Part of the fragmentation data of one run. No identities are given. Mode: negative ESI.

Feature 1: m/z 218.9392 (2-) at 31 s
129.867 = 100.00
160.842 = 83.18
174.990 = 79.81
201.835 = 65.35
198.982 = 36.99
127.870 = 35.56
128.870 = 35.48
184.877 = 35.10
201.879 = 28.01
161.856 = 27.68
202.887 = 27.49
175.037 = 27.21
178.992 = 23.92
60.570 = 21.05

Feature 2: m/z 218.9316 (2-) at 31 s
129.867 = 100.00
160.842 = 75.34
174.990 = 73.83
201.835 = 60.64
127.869 = 43.05
128.870 = 39.96
198.982 = 39.32
201.880 = 26.02
161.856 = 23.12
61.987 = 22.76
175.037 = 21.86
199.000 = 20.85
184.876 = 19.74
202.888 = 19.13

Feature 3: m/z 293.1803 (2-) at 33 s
293.180 = 100.00
96.959 = 54.59
215.247 = 15.61
215.274 = 5.74
301.659 = 2.60
60.853 = 2.51
272.998 = 2.39
164.836 = 2.36

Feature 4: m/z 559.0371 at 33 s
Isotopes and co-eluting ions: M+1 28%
559.036 = 100.00
219.045 = 9.12
431.018 = 2.26
145.999 = 1.95
168.803 = 1.93
56.065 = 1.86
397.011 = 1.78
229.902 = 1.78
80.052 = 1.65

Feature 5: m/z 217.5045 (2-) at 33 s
127.870 = 100.00
159.860 = 28.96
172.993 = 7.01
128.877 = 6.57
181.897 = 5.28

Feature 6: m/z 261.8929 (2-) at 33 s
219.846 = 100.00
261.893 = 49.76
223.839 = 48.44
246.869 = 36.13
242.919 = 20.90
228.903 = 20.30
279.858 = 15.12
210.892 = 8.61
60.926 = 7.15
224.908 = 6.68
202.888 = 6.54
160.842 = 6.26
220.854 = 6.26
225.837 = 5.11

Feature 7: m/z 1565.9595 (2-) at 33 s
710.832 = 100.00
710.702 = 52.44
217.677 = 40.70

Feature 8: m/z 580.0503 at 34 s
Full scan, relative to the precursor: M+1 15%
580.050 = 100.00
367.036 = 9.34
560.048 = 1.83
60.920 = 1.76
559.037 = 1.52
491.049 = 1.32
471.020 = 1.11
488.356 = 0.95
60.923 = 0.83

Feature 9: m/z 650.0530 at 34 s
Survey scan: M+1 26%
650.051 = 100.00
213.015 = 16.52
218.976 = 11.52
435.025 = 10.35
436.027 = 8.45
368.028 = 4.67
367.020 = 4.60
250.982 = 4.01
630.050 = 3.63
94.087 = 3.43
150.178 = 3.37
322.011 = 3.35

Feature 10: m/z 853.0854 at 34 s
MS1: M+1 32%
853.091 = 100.00
219.097 = 40.36
219.122 = 23.83
213.015 = 15.21
355.195 = 14.61
234.113 = 12.96

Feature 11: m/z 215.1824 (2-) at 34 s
125.872 = 100.00
157.863 = 29.37
126.880 = 7.81
122.893 = 6.99
186.898 = 5.37

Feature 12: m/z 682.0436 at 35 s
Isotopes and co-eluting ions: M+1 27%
453.033 = 100.00
682.046 = 43.82
213.015 = 30.71
143.011 = 19.87
650.052 = 9.64
60.921 = 9.29
301.711 = 5.59
257.000 = 4.25

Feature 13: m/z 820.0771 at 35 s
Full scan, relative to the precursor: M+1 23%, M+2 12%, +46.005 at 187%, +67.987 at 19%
820.075 = 100.00
218.129 = 80.52
218.104 = 35.74
406.760 = 18.33
137.939 = 15.94
428.191 = 15.01
288.082 = 14.61

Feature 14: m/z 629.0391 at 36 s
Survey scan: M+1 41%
629.040 = 100.00
215.048 = 13.89
215.012 = 4.03
214.986 = 3.53
60.923 = 3.44
215.079 = 2.20
609.026 = 1.97
103.129 = 1.57
67.888 = 1.49
447.946 = 1.46

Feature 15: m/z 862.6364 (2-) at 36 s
213.015 = 100.00
60.917 = 78.78
60.920 = 39.29
239.719 = 39.29
82.868 = 38.21
207.425 = 35.95
211.152 = 35.61
138.744 = 35.35

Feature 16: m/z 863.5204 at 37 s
218.169 = 100.00
213.016 = 60.45
300.286 = 26.94
626.798 = 26.79
258.921 = 24.23
123.062 = 23.88
266.979 = 23.73
100.081 = 22.26

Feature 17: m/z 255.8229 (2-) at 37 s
219.846 = 100.00

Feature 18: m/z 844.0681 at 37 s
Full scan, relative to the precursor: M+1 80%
218.750 = 100.00
661.611 = 22.13
844.071 = 21.24
443.859 = 21.22
304.292 = 20.98
428.822 = 20.24

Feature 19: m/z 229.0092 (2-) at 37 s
229.010 = 100.00
80.916 = 29.93
181.897 = 12.60
125.873 = 11.18
202.887 = 4.54
204.884 = 3.24
209.003 = 3.17
218.711 = 3.00
182.954 = 2.67
157.862 = 2.57
182.827 = 2.29
218.686 = 2.05
126.880 = 1.92
186.874 = 1.83

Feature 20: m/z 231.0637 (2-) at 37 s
184.950 = 100.00
231.064 = 94.09
159.042 = 52.29
132.867 = 34.47
127.870 = 28.64
167.068 = 23.80
140.960 = 21.97
156.955 = 20.90
181.897 = 19.30
175.942 = 15.52
218.697 = 13.99
99.925 = 12.17
211.000 = 8.81
134.047 = 8.78

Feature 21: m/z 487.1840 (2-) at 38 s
259.107 = 100.00
73.040 = 73.63
487.185 = 58.35
215.935 = 39.09
215.961 = 19.42
60.743 = 8.56
60.740 = 8.34
173.058 = 8.11
85.040 = 7.03
65.196 = 5.69
263.425 = 5.42
70.600 = 5.14
57.118 = 5.13
60.455 = 4.75

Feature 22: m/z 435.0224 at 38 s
435.023 = 100.00
415.021 = 2.75
347.012 = 2.36
327.005 = 2.24
219.083 = 1.42
219.108 = 1.04
307.000 = 0.95
395.005 = 0.80
322.294 = 0.54

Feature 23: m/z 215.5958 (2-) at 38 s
125.873 = 100.00
157.863 = 28.22
126.880 = 7.85
170.870 = 4.17

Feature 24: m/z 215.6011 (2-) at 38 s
125.873 = 100.00
157.863 = 27.12
126.880 = 6.90
170.871 = 4.25

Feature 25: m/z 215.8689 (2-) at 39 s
125.873 = 100.00
157.863 = 27.91
126.881 = 8.41

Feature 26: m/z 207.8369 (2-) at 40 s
127.870 = 100.00
125.873 = 51.32
162.839 = 41.11
163.847 = 40.33
159.860 = 29.37
157.863 = 15.93
207.838 = 5.74

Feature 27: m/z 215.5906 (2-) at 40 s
125.873 = 100.00
157.863 = 28.39
126.880 = 7.27

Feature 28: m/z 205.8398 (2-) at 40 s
125.873 = 100.00
161.850 = 28.78
160.842 = 28.47
157.863 = 26.93

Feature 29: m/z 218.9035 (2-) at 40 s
174.989 = 100.00
217.400 = 88.12
129.867 = 84.65
160.842 = 78.01
201.836 = 64.24
127.870 = 40.97
128.870 = 39.70
170.987 = 32.16
199.001 = 28.74
198.982 = 26.93
61.987 = 26.60
60.631 = 26.29
175.037 = 25.44
184.877 = 23.82

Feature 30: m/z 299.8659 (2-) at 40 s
263.890 = 100.00
261.893 = 54.25
221.842 = 44.87
217.390 = 31.40
262.882 = 29.69
112.985 = 27.49
219.845 = 24.77
248.866 = 19.15
260.885 = 12.47
127.869 = 9.69
246.868 = 8.25
68.995 = 7.46
60.630 = 7.16
160.755 = 4.94

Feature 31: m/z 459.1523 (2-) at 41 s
245.091 = 100.00
459.152 = 30.27
60.921 = 5.73
160.842 = 4.26

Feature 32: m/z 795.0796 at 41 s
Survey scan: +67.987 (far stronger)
795.080 = 100.00
60.918 = 40.04
769.156 = 23.55
701.765 = 19.85
232.104 = 19.60
117.155 = 18.10

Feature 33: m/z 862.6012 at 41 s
60.922 = 100.00
701.997 = 65.46
213.015 = 54.87
367.016 = 46.07
449.813 = 40.47
293.718 = 40.42
217.121 = 39.69
269.003 = 39.36
646.549 = 39.01

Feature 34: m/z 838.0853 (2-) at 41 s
217.601 = 100.00
60.622 = 24.61
838.085 = 24.19
341.379 = 15.12
602.461 = 14.81
345.698 = 14.43
66.702 = 13.38
155.662 = 13.38

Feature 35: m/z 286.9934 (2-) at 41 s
286.993 = 100.00
266.984 = 17.36
217.585 = 16.20
236.996 = 6.70
60.620 = 5.78
301.658 = 4.71
305.004 = 3.85
216.989 = 3.81
125.872 = 3.49
80.951 = 3.00
73.779 = 2.82
240.907 = 2.81
177.075 = 2.76
226.993 = 2.74

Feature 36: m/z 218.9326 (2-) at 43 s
160.842 = 100.00
129.867 = 97.80
174.989 = 87.13
202.887 = 55.18
201.836 = 53.99
198.982 = 40.18
127.869 = 39.15
184.877 = 36.25
201.880 = 33.51
175.037 = 27.26
128.870 = 27.16
61.987 = 27.15
199.000 = 26.04
170.987 = 23.96

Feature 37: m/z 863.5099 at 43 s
60.929 = 100.00
712.452 = 93.99
213.014 = 84.21
229.163 = 38.15
354.955 = 36.28

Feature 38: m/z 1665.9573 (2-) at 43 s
702.965 = 100.00
206.060 = 48.24
1591.089 = 47.68
502.856 = 45.92
702.842 = 45.53
148.614 = 35.45
134.227 = 34.11

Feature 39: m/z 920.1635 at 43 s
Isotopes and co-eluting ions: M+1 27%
215.974 = 100.00
742.778 = 11.74
118.376 = 10.10
298.662 = 9.50
97.477 = 8.71
158.657 = 7.79

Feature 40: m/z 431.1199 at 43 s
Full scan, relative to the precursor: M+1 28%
231.075 = 100.00
199.038 = 75.91
215.965 = 59.24
173.059 = 43.83
411.004 = 16.15
431.121 = 16.13
143.049 = 8.94
162.839 = 7.97
171.055 = 7.71
390.990 = 5.43
57.008 = 5.35
125.097 = 5.32
157.066 = 5.17
122.927 = 5.13

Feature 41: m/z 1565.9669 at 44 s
218.869 = 100.00
218.894 = 49.78
978.287 = 34.23
118.532 = 30.98
1227.499 = 28.91
1205.994 = 28.27
205.929 = 27.95
119.068 = 26.73
290.524 = 25.27
150.531 = 24.83

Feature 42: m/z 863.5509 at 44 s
708.924 = 100.00
60.925 = 56.66
60.928 = 56.32
213.015 = 38.90
361.009 = 37.41
556.795 = 34.29
347.011 = 32.56
721.393 = 32.33
514.172 = 30.62
709.055 = 30.27
437.207 = 29.42
615.763 = 27.99

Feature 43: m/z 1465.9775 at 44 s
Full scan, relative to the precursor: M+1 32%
1349.653 = 100.00
984.557 = 82.71
320.224 = 82.57
131.043 = 64.06

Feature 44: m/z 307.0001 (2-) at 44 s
307.000 = 100.00
286.992 = 28.78
217.298 = 10.23
266.990 = 7.84
217.271 = 6.35
60.637 = 5.46
96.959 = 4.68
199.169 = 3.41
60.634 = 3.16
301.698 = 2.94
85.631 = 2.50
245.005 = 2.49
246.424 = 2.46
159.116 = 2.29

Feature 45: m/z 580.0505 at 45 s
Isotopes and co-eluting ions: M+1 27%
580.051 = 100.00
367.037 = 9.58
60.922 = 1.96
559.036 = 1.61
491.046 = 1.56
301.709 = 1.41
560.046 = 1.37
320.050 = 0.83
511.044 = 0.81
561.529 = 0.79
250.019 = 0.73
64.954 = 0.73
186.966 = 0.71
336.943 = 0.66

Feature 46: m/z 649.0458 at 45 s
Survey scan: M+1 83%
649.046 = 100.00
435.024 = 22.52
629.038 = 3.98
60.922 = 3.55
367.020 = 3.38
580.051 = 3.32
301.704 = 3.21
213.016 = 2.19
387.025 = 2.18
347.015 = 1.92
380.894 = 1.69
402.912 = 1.45
143.182 = 1.36
50.971 = 1.36

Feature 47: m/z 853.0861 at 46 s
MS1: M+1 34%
853.097 = 100.00
301.702 = 29.08
213.014 = 20.07
283.081 = 14.64
409.504 = 14.15
140.847 = 13.72

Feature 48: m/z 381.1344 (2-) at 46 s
381.134 = 100.00
216.405 = 35.77
208.076 = 15.25
240.066 = 12.02
96.959 = 10.85
154.054 = 7.58
60.695 = 6.64
340.987 = 6.59
361.000 = 5.79
88.694 = 3.86
62.699 = 3.61

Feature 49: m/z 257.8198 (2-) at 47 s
221.843 = 100.00
219.846 = 44.92

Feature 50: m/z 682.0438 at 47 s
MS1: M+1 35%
453.034 = 100.00
215.055 = 53.17
682.045 = 43.41
213.015 = 37.18
143.011 = 17.55
650.055 = 7.23
239.013 = 6.19
215.030 = 6.09
60.926 = 5.91
60.923 = 4.84
407.030 = 4.53

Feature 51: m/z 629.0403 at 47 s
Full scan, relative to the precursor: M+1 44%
629.040 = 100.00
60.922 = 4.26
609.033 = 2.30
249.073 = 1.64
71.082 = 1.37

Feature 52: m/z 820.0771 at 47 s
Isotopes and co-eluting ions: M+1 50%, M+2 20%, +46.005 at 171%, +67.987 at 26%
820.076 = 100.00
301.710 = 27.66
60.919 = 21.79
60.922 = 13.49
273.916 = 12.94
702.760 = 12.66
233.220 = 12.13

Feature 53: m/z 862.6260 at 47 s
213.015 = 100.00
702.980 = 60.33
367.018 = 57.26
728.798 = 43.08
546.863 = 41.83
128.859 = 38.94
108.967 = 36.54

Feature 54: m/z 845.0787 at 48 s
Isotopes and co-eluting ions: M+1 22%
218.148 = 100.00
845.075 = 80.03
218.173 = 51.76
426.105 = 33.30
823.953 = 31.84
301.701 = 30.93
230.154 = 29.57
637.745 = 29.37
389.069 = 28.37
482.239 = 28.25
389.143 = 26.32

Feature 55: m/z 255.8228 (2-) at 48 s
219.846 = 100.00

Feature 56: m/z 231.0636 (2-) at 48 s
231.064 = 100.00
184.950 = 83.79
159.042 = 39.38
167.068 = 23.47
127.870 = 22.03
156.955 = 21.79
132.867 = 20.28
140.960 = 19.95
217.507 = 17.93
181.897 = 13.51
211.001 = 12.32
175.941 = 11.72
99.925 = 8.52
187.073 = 8.44

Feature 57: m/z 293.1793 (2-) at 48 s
293.180 = 100.00
96.959 = 46.02
218.052 = 6.02
218.025 = 3.40
60.603 = 2.85
164.836 = 2.36
272.994 = 2.10
252.991 = 1.97

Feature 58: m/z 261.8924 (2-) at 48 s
219.846 = 100.00
261.893 = 51.81
223.839 = 48.27
246.870 = 41.43
228.903 = 22.36
242.918 = 17.48
218.031 = 17.10
279.857 = 10.44
210.892 = 9.50
225.837 = 8.83
160.842 = 7.62
202.887 = 7.24
224.909 = 6.17
220.854 = 4.58

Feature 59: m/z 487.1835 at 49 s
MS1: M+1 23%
259.107 = 100.00
73.040 = 81.49
487.185 = 61.82
215.949 = 58.06
85.040 = 9.19
173.059 = 7.00
215.924 = 5.86
183.096 = 5.80
297.231 = 5.68
64.916 = 5.39
453.203 = 5.26

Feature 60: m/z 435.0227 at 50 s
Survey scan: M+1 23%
435.023 = 100.00
219.093 = 2.66
415.020 = 2.53
327.005 = 1.68
347.011 = 1.58
367.020 = 0.84
395.011 = 0.59
359.256 = 0.54

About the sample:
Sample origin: Danio rerio
Acquired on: Thermo Q Exactive HF-X Orbitrap
Time: 4 weeks
Method: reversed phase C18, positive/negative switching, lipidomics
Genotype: wild type
Material: muscle
Sample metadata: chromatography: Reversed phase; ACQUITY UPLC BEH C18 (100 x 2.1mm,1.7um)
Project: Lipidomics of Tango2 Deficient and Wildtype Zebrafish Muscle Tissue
